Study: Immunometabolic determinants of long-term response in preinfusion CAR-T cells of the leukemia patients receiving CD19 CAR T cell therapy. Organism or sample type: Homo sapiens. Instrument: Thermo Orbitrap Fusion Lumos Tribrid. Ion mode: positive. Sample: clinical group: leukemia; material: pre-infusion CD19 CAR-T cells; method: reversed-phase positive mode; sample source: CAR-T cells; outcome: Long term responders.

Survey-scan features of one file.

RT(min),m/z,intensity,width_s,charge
0.81,102.013,2.3e5,5,-
0.81,232.923,2.3e5,5,-
0.81,215.993,2.3e5,5,-
0.81,149.023,2.1e5,17,-
0.81,192.977,1.9e5,5,-
0.81,118.984,1.9e5,2,-
0.81,185.030,1.8e5,5,-
0.82,113.034,8.5e5,5,-
0.82,130.050,8.2e5,16,-
0.82,148.976,3.7e5,7,-
0.82,169.046,3.5e5,6,-
0.82,159.014,3.1e5,6,-
0.82,134.987,3.0e5,5,-
0.82,148.019,2.5e5,6,-
0.82,171.014,2.1e5,6,-
0.82,270.956,1.7e5,5,-
0.83,182.903,5.9e5,5,-
0.83,137.071,2.1e5,8,-
0.83,154.907,1.6e5,3,-
0.84,138.066,1.8e5,8,-
0.84,151.950,1.6e5,6,-
0.85,147.113,4.1e5,5,-
0.85,130.086,2.7e5,2,-
0.86,220.935,1.4e6,3,-
0.86,998.811,4.8e5,2,-
0.86,827.841,1.4e6,3,-
0.86,424.896,1.4e6,3,-
0.86,759.854,1.4e6,3,-
0.86,657.873,1.3e6,3,1
0.86,793.848,1.3e6,3,-
0.86,895.829,1.2e6,2,-
0.86,492.884,1.1e6,3,-
0.86,696.846,1.1e6,3,-
0.86,832.821,1.1e6,3,-
0.86,764.833,1.1e6,2,-
0.86,628.859,1.0e6,3,-
0.86,835.829,9.7e5,3,-
0.86,560.871,9.4e5,2,-
0.86,903.816,9.1e5,2,-
0.86,356.909,8.6e5,3,-
0.86,900.808,8.3e5,2,-
0.86,801.836,7.2e5,2,-
0.86,589.886,5.4e5,2,-
0.86,631.867,5.4e5,2,-
0.86,342.929,5.1e5,2,-
0.86,196.961,4.3e5,2,-
0.86,440.870,3.4e5,2,-
0.87,929.822,1.4e6,4,-
0.87,725.860,1.4e6,3,-
0.87,861.834,1.3e6,3,-
0.87,691.867,1.2e6,3,-
0.87,733.848,9.7e5,2,-
0.87,767.842,9.2e5,3,-
0.87,665.861,8.9e5,3,-
0.87,1031.802,8.5e5,2,-
0.87,699.854,7.4e5,2,-
0.87,968.795,6.6e5,3,-
0.87,1039.790,6.3e5,2,-
0.87,1167.774,6.1e5,3,-
0.88,655.870,5.6e5,3,-
0.89,221.151,1.4e6,7,-
0.89,1063.793,7.1e5,3,-
0.89,348.990,6.6e5,4,-
0.89,140.032,6.0e5,3,-
0.89,153.027,5.7e5,3,-
0.89,195.063,5.6e5,3,-
0.89,185.115,5.1e5,4,-
0.89,195.099,5.0e5,3,-
0.90,1043.135,1.4e6,3,-
0.90,1111.122,1.1e6,3,-
0.90,1026.130,9.5e5,3,-
0.90,1156.779,9.2e5,2,-
0.90,1156.445,9.1e5,2,-
0.90,226.963,9.0e5,3,-
0.90,153.052,8.3e5,3,-
0.90,181.084,6.8e5,3,-
0.91,1162.104,1.4e6,2,-
0.91,1365.728,1.4e6,2,-
0.91,1207.096,1.4e6,2,-
0.91,1292.085,1.4e6,2,-
0.91,1221.258,1.4e6,2,-
0.91,1224.433,1.4e6,3,-
0.91,100.758,1.3e6,3,-
0.91,1094.116,1.3e6,3,-
0.91,952.486,1.3e6,2,-
0.91,1296.730,1.3e6,2,1
0.91,1323.238,1.2e6,2,-
0.91,1179.109,1.2e6,2,-
0.91,1207.428,1.2e6,2,-
0.91,1292.420,1.0e6,2,-
0.91,1048.459,1.0e6,3,-
0.91,1428.060,1.0e6,2,-
0.91,185.042,9.2e5,6,-
0.91,1071.455,9.1e5,2,-
0.91,998.144,8.8e5,2,-
0.91,1252.754,8.4e5,3,-
0.91,1388.726,7.9e5,2,-
0.91,791.845,7.5e5,3,-
0.92,609.371,1.4e6,3,2
0.92,1289.244,1.3e6,3,-
